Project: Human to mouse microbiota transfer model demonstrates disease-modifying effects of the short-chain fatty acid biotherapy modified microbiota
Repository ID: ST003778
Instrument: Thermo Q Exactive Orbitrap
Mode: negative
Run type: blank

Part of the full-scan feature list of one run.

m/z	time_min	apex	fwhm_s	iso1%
107.036	0.12	2.7e5	4	-
132.057	0.25	2.3e5	11	-
106.041	0.64	1.7e6	5	5
109.041	0.64	3.6e5	6	-
107.036	0.64	3.4e5	5	-
132.057	0.65	2.2e5	4	-
96.970	0.73	2.2e5	26	-
106.041	0.94	1.2e6	13	5
132.057	0.94	2.7e5	7	-
107.036	0.96	2.1e5	9	-
96.970	1.01	2.1e5	9	-
96.970	1.15	2.1e5	5	-
96.970	1.39	2.4e5	14	-
96.970	1.52	2.0e5	10	-
106.041	2.61	1.0e6	6	-
132.057	2.85	1.9e5	11	-
387.156	3.14	3.1e5	17	25
239.059	3.20	5.0e5	14	-
165.041	3.20	4.9e5	19	-
313.078	3.20	3.4e5	29	27
96.970	3.20	2.5e5	100	-
106.041	3.22	2.1e6	4	5
132.057	3.22	5.7e5	4	-
145.052	3.22	3.5e5	4	-
109.041	3.22	3.4e5	8	-
120.057	3.22	3.1e5	4	-
130.041	3.22	2.9e5	4	-
163.062	3.22	2.8e5	4	-
107.036	3.22	2.7e5	4	-
131.036	3.22	2.5e5	4	-
171.067	3.22	2.2e5	4	-
121.052	3.22	2.2e5	4	-
123.056	3.22	2.0e5	4	-
136.052	3.22	1.9e5	4	-
148.052	3.22	1.9e5	4	-
223.028	3.23	2.5e5	23	-
311.169	3.30	2.7e5	17	-
325.184	3.30	2.4e5	20	20
311.099	3.34	4.6e5	59	31
283.264	3.36	9.1e6	30	21
250.145	3.36	2.0e6	17	16
265.148	3.36	4.9e5	16	14
255.233	3.42	1.3e7	30	18
239.068	3.42	3.6e5	10	14
269.248	3.42	2.2e5	38	-
239.129	3.51	3.1e5	11	15
132.057	3.51	2.9e5	4	-
107.036	3.51	2.5e5	4	-
228.205	3.51	2.0e5	36	-
213.186	3.53	3.1e5	15	16
299.201	3.56	3.1e5	18	24
199.170	3.58	4.7e6	13	14
235.170	3.59	1.4e6	72	18
236.105	3.59	2.2e5	56	-
185.154	3.67	4.1e5	14	14
301.217	3.67	1.9e5	29	-
96.970	3.69	2.5e5	31	-
171.139	3.73	2.4e6	12	12
220.147	3.75	8.7e5	72	-
157.123	3.84	1.8e7	9	10
106.041	3.84	2.6e6	4	5
109.041	3.84	4.8e5	4	-
145.052	3.84	4.1e5	4	-
107.036	3.84	4.1e5	4	-
136.051	3.84	3.2e5	6	-
132.057	3.84	3.1e5	4	-
163.062	3.84	3.1e5	4	-
148.051	3.84	2.8e5	5	-
150.067	3.84	2.1e5	4	-
91.030	3.84	2.1e5	4	-
92.025	3.84	1.9e5	5	-
159.067	3.84	1.9e5	4	-
186.078	3.84	1.9e5	4	-
96.970	3.92	2.4e5	33	-
226.181	3.92	1.9e5	55	18
177.092	3.97	2.3e5	20	11
143.108	4.02	1.9e6	9	10
106.041	4.05	1.3e6	6	-
107.036	4.05	2.5e5	4	-
242.176	4.17	1.4e6	11	15
219.175	4.22	2.0e6	76	18
129.092	4.30	6.0e5	11	8
171.103	4.33	4.9e5	39	-
205.160	4.39	2.0e5	72	-
257.206	4.42	3.5e5	14	-
228.160	4.42	2.7e5	10	15
106.041	4.53	1.4e6	8	5
107.036	4.53	3.0e5	8	-
96.970	4.56	2.3e5	20	-
154.087	4.60	2.0e5	8	-
489.303	4.61	2.4e5	36	30
242.187	4.63	1.1e6	8	-
115.076	4.63	7.8e5	8	8
112.985	4.63	5.1e5	7	-
214.145	4.63	2.6e5	7	-
488.308	4.63	2.0e5	24	-
298.190	4.66	8.4e5	6	39
597.386	4.66	4.9e5	5	35
157.087	4.66	2.1e5	12	-
226.164	4.67	2.6e5	14	-
90.971	4.71	3.0e5	8	-
451.328	4.96	5.1e5	10	29
257.206	4.96	2.1e5	9	-
242.187	4.97	1.1e6	9	-
514.324	4.97	1.0e6	9	25
487.305	4.97	2.7e5	10	30
115.076	4.99	6.2e5	14	8
185.106	5.00	1.0e6	12	23
371.218	5.02	3.6e6	11	21
169.098	5.04	4.1e5	233	-
262.907	5.10	2.1e5	74	-
90.971	5.12	4.9e5	34	-
227.168	5.12	3.3e5	26	-
328.878	5.15	3.0e5	80	-
106.041	5.16	5.8e5	4	-
156.943	5.39	4.1e5	72	-
222.915	5.39	3.2e5	74	-
364.873	5.39	2.1e5	65	-
500.817	5.39	1.9e5	94	-
90.971	5.42	4.2e5	30	-
96.970	5.42	2.4e5	6	-
613.389	5.44	2.0e5	71	-
394.850	5.45	2.8e5	61	-
291.895	5.50	2.7e5	83	-
96.970	5.53	2.2e5	21	-
344.877	5.55	2.4e5	77	-
146.966	5.69	4.8e5	162	-
106.041	5.72	3.4e5	4	-
96.970	5.97	1.9e5	20	-
106.041	6.19	6.2e5	4	-
112.986	6.27	7.4e5	23	3
612.796	6.27	4.2e5	121	-
367.881	6.34	4.1e5	107	-
824.724	6.34	2.7e5	105	17
91.022	6.37	2.1e5	15	-
106.041	6.39	8.9e5	4	-
440.860	6.44	5.4e5	152	-
506.832	6.50	4.9e5	143	-
400.867	6.58	1.7e6	151	-
546.823	6.58	2.1e5	121	-
347.886	6.73	5.8e5	115	-
106.041	6.79	8.5e5	8	-
108.996	6.89	4.3e5	96	-
107.036	6.97	2.0e5	4	-
106.041	7.28	6.5e6	4	6
109.041	7.28	7.8e5	5	-
107.036	7.28	7.4e5	4	-
132.057	7.28	5.9e5	4	-
145.052	7.28	5.6e5	4	-
136.051	7.28	4.8e5	4	-
91.030	7.28	4.5e5	4	-
133.052	7.28	3.7e5	4	-
92.025	7.28	3.6e5	4	-
111.056	7.28	3.6e5	5	-
97.041	7.28	3.5e5	5	-
120.057	7.28	3.5e5	5	-
163.062	7.28	3.4e5	5	-
130.041	7.28	3.2e5	4	-
121.052	7.28	3.2e5	4	-
159.067	7.28	2.8e5	4	-
150.067	7.28	2.6e5	5	-
123.056	7.28	2.5e5	6	-
148.052	7.28	2.5e5	4	-
186.078	7.28	2.5e5	4	-
131.036	7.28	2.5e5	4	-
118.041	7.28	2.4e5	5	-
138.067	7.28	2.4e5	5	-
171.067	7.28	2.4e5	4	-
147.067	7.28	2.3e5	4	-
105.046	7.28	2.3e5	4	-
157.051	7.28	2.1e5	4	-
122.036	7.28	2.1e5	4	-
134.036	7.28	2.0e5	5	-
177.078	7.28	2.0e5	4	-
110.036	7.28	1.9e5	6	-
220.146	7.36	2.1e5	43	-
235.121	7.37	2.0e5	48	-
236.105	7.42	3.3e5	45	-
283.264	7.44	1.2e6	49	25
256.236	7.44	6.5e5	61	-
221.155	7.44	4.8e5	45	-
227.201	7.45	1.4e6	40	15
112.985	7.47	4.9e5	33	-
293.176	7.48	2.1e6	49	-
143.108	7.48	5.7e5	34	-
221.082	7.48	2.3e5	37	-
255.233	7.53	3.9e6	60	-
137.024	7.53	6.0e5	6	-
129.092	7.53	5.5e5	8	10
294.179	7.53	4.3e5	46	-
199.170	7.53	3.1e5	39	-
203.869	7.53	2.6e5	8	-
165.055	7.53	2.5e5	39	-
238.108	7.53	2.1e5	41	-
114.936	7.55	3.3e6	10	2
91.022	7.55	5.0e5	8	-
205.867	7.55	2.0e5	7	-
132.929	7.55	1.9e5	12	-
130.931	7.56	4.9e5	10	-
171.102	7.58	7.8e5	9	9
